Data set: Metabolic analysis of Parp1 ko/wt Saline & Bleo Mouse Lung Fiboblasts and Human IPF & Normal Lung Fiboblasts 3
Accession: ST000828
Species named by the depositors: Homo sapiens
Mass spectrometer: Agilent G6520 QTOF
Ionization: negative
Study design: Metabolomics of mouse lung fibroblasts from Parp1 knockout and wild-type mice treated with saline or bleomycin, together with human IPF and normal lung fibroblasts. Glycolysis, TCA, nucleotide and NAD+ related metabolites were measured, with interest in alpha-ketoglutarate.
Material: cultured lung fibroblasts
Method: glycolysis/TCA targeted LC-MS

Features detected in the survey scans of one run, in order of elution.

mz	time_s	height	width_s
337.898	1568	6.1e2	17
257.923	1569	1.2e3	34
331.920	1569	6.9e2	28
313.905	1569	6.8e2	30
984.002	1571	1.3e3	20
263.052	1571	6.9e2	26
1034.988	1572	1.0e3	51
234.919	1572	9.8e2	8
331.915	1572	7.3e2	12
332.917	1573	1.1e3	9
194.904	1574	1.2e3	9
260.918	1574	7.6e2	13
335.901	1574	7.1e2	18
157.121	1575	9.8e2	13
209.933	1577	1.2e3	24
191.021	1579	7.8e2	15
257.816	1579	6.6e2	35
581.956	1579	6.2e2	44
1063.020	1580	8.0e2	61
706.992	1581	1.4e3	50
299.003	1581	7.2e2	28
171.100	1581	7.0e2	26
192.955	1581	6.9e2	7
94.980	1581	6.5e2	40
194.905	1582	7.5e2	20
241.214	1582	6.7e2	19
292.891	1583	1.5e3	60
968.007	1584	9.4e2	5
755.982	1584	8.8e2	27
263.053	1586	6.7e2	23
176.985	1587	6.3e2	8
983.998	1588	8.2e2	8
276.929	1588	6.6e2	7
325.017	1590	6.8e2	41
967.999	1591	1.1e3	29
332.919	1591	9.7e2	12
233.923	1592	9.5e2	28
255.821	1592	7.0e2	37
227.201	1593	7.2e2	35
986.738	1596	8.3e2	7
982.295	1596	7.8e2	7
263.049	1597	1.0e3	11
248.041	1597	7.6e2	14
882.026	1598	7.9e2	11
984.000	1600	1.0e3	13
155.946	1601	1.5e3	126
209.936	1601	6.7e2	11
1048.304	1602	1.1e3	8
186.971	1602	1.0e3	15
255.820	1602	9.2e2	5
1036.046	1602	6.3e2	14
257.815	1603	1.0e3	19
285.047	1603	7.6e2	14
292.889	1604	1.4e3	9
219.845	1604	6.4e2	20
208.067	1605	8.5e2	8
197.806	1606	9.6e2	59
195.810	1606	8.7e2	46
134.891	1609	7.2e2	10
143.106	1609	6.3e2	19
116.969	1611	6.7e2	18
343.071	1612	1.7e3	15
156.945	1612	1.1e3	68
241.215	1612	9.6e2	20
248.044	1612	8.2e2	14
487.285	1613	1.3e3	18
119.135	1613	1.1e3	17
1010.022	1613	7.7e2	91
257.818	1614	6.8e2	21
209.066	1614	5.9e2	13
292.889	1615	1.2e3	20
978.962	1616	7.3e2	10
310.903	1616	7.1e2	14
174.057	1616	6.5e2	4
882.022	1616	6.0e2	11
663.339	1617	6.2e2	13
116.968	1619	8.2e2	11
199.803	1619	7.1e2	7
1008.003	1619	6.4e2	11
171.137	1620	9.4e2	19
513.289	1620	7.6e2	10
112.985	1622	8.3e2	57
983.197	1622	7.1e2	4
529.284	1622	6.2e2	7
171.102	1623	9.1e2	23
487.281	1624	1.5e3	20
208.071	1624	1.1e3	33
285.046	1624	6.5e2	20
663.350	1624	6.0e2	33
661.371	1625	7.1e2	44
192.069	1625	6.2e2	33
755.985	1626	8.4e2	26
856.981	1626	6.5e2	62
199.173	1626	6.1e2	8
433.293	1627	9.3e2	49
489.279	1627	8.5e2	45
174.055	1627	5.9e2	8
503.273	1628	7.6e2	60
271.228	1628	7.3e2	16
728.994	1628	6.8e2	5
